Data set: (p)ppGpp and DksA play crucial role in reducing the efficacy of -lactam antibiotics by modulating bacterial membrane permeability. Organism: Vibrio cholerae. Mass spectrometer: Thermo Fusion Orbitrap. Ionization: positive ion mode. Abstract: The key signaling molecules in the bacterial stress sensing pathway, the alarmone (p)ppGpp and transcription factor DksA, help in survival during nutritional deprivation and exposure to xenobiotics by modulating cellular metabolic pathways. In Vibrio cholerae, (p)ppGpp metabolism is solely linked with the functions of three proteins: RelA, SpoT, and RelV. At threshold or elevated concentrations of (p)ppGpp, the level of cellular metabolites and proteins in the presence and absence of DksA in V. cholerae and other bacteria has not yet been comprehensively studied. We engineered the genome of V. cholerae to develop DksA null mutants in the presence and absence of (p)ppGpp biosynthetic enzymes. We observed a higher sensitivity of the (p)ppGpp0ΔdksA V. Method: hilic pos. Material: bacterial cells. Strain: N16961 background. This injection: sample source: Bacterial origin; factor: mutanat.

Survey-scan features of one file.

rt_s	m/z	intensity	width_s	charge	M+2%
376	101.0711	2.0e4	9	-	-
376	508.9626	1.4e4	11	-	-
376	322.1245	1.4e4	7	-	-
376	562.0934	1.3e4	7	-	-
376	148.0735	1.3e4	7	-	-
376	284.0530	1.2e4	11	-	-
376	374.9047	1.1e4	25	-	-
376	229.0108	8.7e3	18	-	-
376	455.0119	7.4e3	11	-	-
376	174.0873	7.3e3	14	-	-
376	258.0374	7.2e3	9	-	-
376	208.1332	7.2e3	7	-	-
378	329.0035	5.1e4	12	-	-
378	219.0053	4.6e4	9	-	-
378	244.1292	4.0e4	7	-	-
378	237.0159	4.0e4	9	-	-
378	116.0108	3.5e4	7	-	-
378	566.9680	3.0e4	9	-	-
378	362.0150	2.5e4	9	-	-
378	529.0122	2.1e4	7	-	-
378	145.0496	1.8e4	12	-	-
378	366.9594	1.3e4	16	-	-
378	626.9895	1.3e4	11	-	-
378	550.9944	1.1e4	11	-	-
378	469.1865	1.0e4	7	-	-
378	402.0213	9.3e3	12	-	-
378	308.0742	9.1e3	11	-	-
378	826.9973	7.7e3	7	-	-
378	157.0972	7.1e3	9	-	-
378	474.2682	7.0e3	44	-	-
378	99.0806	6.5e3	51	-	-
379	470.3701	5.8e4	7	-	-
379	364.0653	5.7e4	11	1	-
379	106.0500	4.8e4	7	-	-
379	258.1101	4.5e4	7	-	-
379	129.1023	3.4e4	7	-	-
379	393.0906	3.3e4	9	-	-
379	641.1092	2.9e4	9	-	-
379	366.0796	2.8e4	9	-	-
379	365.1055	2.5e4	7	-	-
379	517.0122	2.4e4	7	-	-
379	226.1550	2.2e4	7	-	-
379	679.0647	2.2e4	7	-	-
379	171.1128	2.1e4	7	-	-
379	491.0563	1.9e4	11	-	-
379	589.0334	1.9e4	16	-	-
379	246.0374	1.4e4	25	-	-
379	313.0296	9.4e3	14	-	-
379	84.0809	8.7e3	28	-	-
379	711.8747	8.2e3	7	-	-
379	301.1506	7.0e3	7	-	-
379	115.0867	6.2e3	46	-	-
379	433.0508	5.8e3	9	-	-
381	503.0562	3.8e4	11	-	-
381	603.1532	3.4e4	9	-	-
381	268.0849	3.3e4	7	-	-
381	781.0966	2.3e4	7	-	-
381	408.0902	2.1e4	16	-	-
381	331.0539	2.0e4	7	-	-
381	556.3218	2.0e4	11	-	-
381	487.2188	1.6e4	32	-	-
381	230.1136	1.6e4	7	-	-
381	377.2076	1.5e4	5	-	-
381	260.1969	1.5e4	7	-	-
381	551.0776	1.4e4	9	-	-
381	87.0554	1.3e4	7	-	-
381	841.0343	1.2e4	9	-	-
381	140.9948	1.1e4	12	-	-
381	85.0285	8.5e3	7	-	-
381	403.2302	7.2e3	9	-	-
383	238.0451	7.4e4	7	-	-
383	159.0765	6.8e4	7	-	-
383	774.0786	5.6e4	7	-	-
383	291.9749	5.6e4	9	-	-
383	552.0048	5.4e4	7	-	-
383	498.0750	5.2e4	7	-	-
383	168.0768	4.7e4	9	-	-
383	581.0048	4.2e4	12	-	-
383	543.0487	4.1e4	12	-	-
383	260.0530	3.8e4	12	-	-
383	110.0714	3.8e4	11	-	-
383	819.0524	2.9e4	9	-	-
383	857.0084	2.8e4	11	-	-
383	812.0346	2.5e4	7	-	-
383	536.0309	2.2e4	7	-	-
383	276.0010	2.2e4	9	-	-
383	259.0214	2.0e4	16	-	-
383	276.0480	1.9e4	12	-	-
383	649.9821	1.6e4	7	-	-
383	351.0589	1.4e4	9	-	-
383	242.0425	1.2e4	12	-	-
383	241.0108	1.2e4	14	-	-
383	200.0318	1.0e4	20	-	-
383	519.0514	9.8e3	7	-	-
383	296.9773	7.4e3	12	-	-
383	145.1336	6.5e3	7	-	-
383	171.0053	6.0e3	14	-	-
383	252.1442	5.9e3	12	-	-
383	256.2635	5.1e3	39	-	-
385	320.9749	7.3e4	20	1	-
385	291.0475	3.4e4	12	-	-
385	634.9345	2.6e4	14	-	-
385	618.9606	1.8e4	14	-	-
385	732.9114	1.0e4	11	-	-
385	427.9078	9.4e3	7	-	-
385	375.2240	8.9e3	18	-	-
385	305.0010	8.4e3	14	-	-
385	402.9780	6.3e3	7	-	-
385	770.8674	5.8e3	11	-	-
387	500.1755	7.1e4	7	-	-
387	418.9518	5.3e4	12	-	-
387	570.8587	3.3e4	11	-	-
387	266.1057	2.4e4	9	-	-
387	554.8847	2.2e4	12	-	-
387	484.2016	1.7e4	7	-	-
387	474.8797	1.6e4	14	-	-
387	668.8358	1.0e4	12	-	-
387	306.2429	5.5e3	46	-	-
388	472.8816	5.8e4	14	-	-
388	456.9077	3.8e4	16	-	-
388	429.1383	3.5e4	5	-	-
388	608.8147	2.5e4	12	-	-
388	592.8407	2.1e4	12	-	-
388	329.0858	1.9e4	7	-	-
388	706.7918	1.5e4	7	-	-
388	690.8176	1.3e4	11	-	-
388	408.8057	1.3e4	12	-	-
388	417.1982	1.1e4	7	-	-
388	410.8814	1.1e4	16	-	-
388	474.2600	1.1e4	9	-	-
388	246.1271	1.0e4	7	-	-
388	272.8728	1.0e4	18	-	-
388	440.9338	1.0e4	9	-	-
388	652.8616	9.4e3	7	-	-
388	676.9445	8.9e3	7	-	-
388	394.9075	8.4e3	18	-	-
388	246.0795	8.1e3	14	-	-
388	576.8665	8.0e3	11	-	-
388	392.8317	7.5e3	14	-	-
388	744.7475	7.0e3	7	-	-
388	458.9057	6.1e3	12	-	-
388	116.0166	5.9e3	37	-	-
388	546.7366	5.5e3	9	-	-
390	427.0954	5.5e4	7	1	-
390	176.8941	3.2e4	28	-	-
390	430.7876	3.0e4	16	-	-
390	544.7387	2.0e4	12	-	-
390	187.1190	1.8e4	7	-	-
390	465.0513	1.8e4	7	-	-
390	528.7647	1.8e4	11	-	-
390	278.8809	1.6e4	16	-	-
390	566.7208	1.5e4	12	-	-
390	582.6944	1.1e4	12	-	-
390	546.8142	1.0e4	14	-	-
390	448.7597	8.9e3	14	-	-
390	151.0965	7.6e3	48	-	-
390	728.7736	7.5e3	11	-	-
390	432.7857	6.3e3	12	-	-
390	550.7467	5.9e3	9	-	-
390	548.8119	5.7e3	14	-	-
390	418.9133	5.5e3	23	-	-
390	230.9432	5.2e3	9	-	-
392	294.8548	6.0e4	16	-	-
392	158.9220	5.9e4	27	-	-
392	320.1453	4.1e4	7	-	-
392	111.0554	3.9e4	41	-	-
392	446.7616	3.2e4	14	-	-
392	264.0900	2.3e4	11	-	-
392	312.8269	2.3e4	14	-	-
392	371.3157	1.8e4	200	1	-
392	384.7613	1.7e4	18	-	-
392	468.7436	1.5e4	14	-	-
392	296.8530	1.3e4	12	-	-
392	484.7175	9.9e3	21	-	-
392	414.8138	9.5e3	14	-	-
392	230.0425	9.1e3	27	-	-
392	664.6973	8.4e3	9	-	-
392	251.2047	8.1e3	138	-	-
392	194.0326	7.0e3	16	-	-
392	530.8401	6.9e3	14	-	-
392	611.1850	6.5e3	37	-	-
392	442.8711	6.3e3	11	-	-
392	216.9275	5.9e3	21	-	-
392	101.0962	5.8e3	32	-	-
392	412.8789	5.5e3	12	-	-
394	416.9152	3.3e4	25	-	-
394	254.1611	2.8e4	16	-	-
394	289.2738	2.1e4	138	-	-
394	406.7433	1.9e4	30	-	-
394	400.9413	1.6e4	27	-	-
394	454.8712	1.4e4	27	-	-
394	424.7148	1.1e4	23	-	-
394	175.1329	1.1e4	144	-	-
394	276.2534	9.7e3	241	-	-
394	256.8989	9.1e3	16	-	-
394	123.0792	7.7e3	39	-	-
394	246.1812	6.5e3	16	-	-
394	590.8040	6.4e3	18	-	-
394	248.1857	5.9e3	25	-	-
394	452.7696	5.5e3	12	-	-
